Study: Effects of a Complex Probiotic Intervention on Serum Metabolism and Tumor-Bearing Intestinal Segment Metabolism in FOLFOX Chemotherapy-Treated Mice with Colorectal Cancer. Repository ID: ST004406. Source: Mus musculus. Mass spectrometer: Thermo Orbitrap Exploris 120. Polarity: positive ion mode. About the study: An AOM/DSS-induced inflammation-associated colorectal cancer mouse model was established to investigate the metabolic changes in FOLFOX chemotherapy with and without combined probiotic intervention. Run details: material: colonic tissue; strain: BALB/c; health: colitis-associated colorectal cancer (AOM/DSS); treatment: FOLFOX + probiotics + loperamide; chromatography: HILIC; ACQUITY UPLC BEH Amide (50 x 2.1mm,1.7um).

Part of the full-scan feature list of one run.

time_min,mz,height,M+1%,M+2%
4.82,643.006,2.6e5,-,-
4.82,673.539,2.2e5,-,-
4.83,546.806,2.8e6,61,-
4.83,364.873,1.0e6,62,-
4.83,381.722,2.8e5,-,-
4.84,554.804,4.4e5,-,-
4.84,749.711,3.3e5,118,-
4.84,243.151,3.2e5,-,-
4.84,663.819,3.1e5,53,-
4.84,260.172,2.2e5,-,-
4.85,205.154,5.7e5,-,-
4.85,666.664,3.8e5,71,-
4.85,112.087,3.7e5,-,-
4.85,518.319,3.0e5,-,-
4.85,371.265,2.5e5,-,-
4.85,156.149,2.5e5,-,-
4.85,511.155,2.4e5,-,-
4.85,353.211,2.3e5,-,-
4.86,84.081,1.3e6,-,-
4.86,157.108,6.2e5,-,-
4.86,561.285,4.9e5,71,-
4.86,129.102,4.5e5,-,-
4.86,284.664,3.4e5,-,-
4.86,70.066,3.1e5,-,-
4.86,387.031,2.8e5,-,-
4.86,191.076,2.7e5,-,-
4.86,704.841,2.4e5,83,-
4.86,289.053,2.3e5,-,-
4.86,565.924,2.3e5,-,-
4.87,586.779,8.6e5,55,-
4.87,169.094,5.6e5,-,-
4.88,325.160,1.3e6,15,-
4.88,380.227,3.7e5,-,-
4.88,279.686,2.8e5,-,-
4.88,175.060,2.3e5,-,-
4.88,347.142,2.2e5,-,-
4.90,750.738,1.2e6,114,-
4.90,784.420,4.1e5,135,-
4.90,411.222,3.3e5,-,-
4.90,252.162,2.5e5,-,-
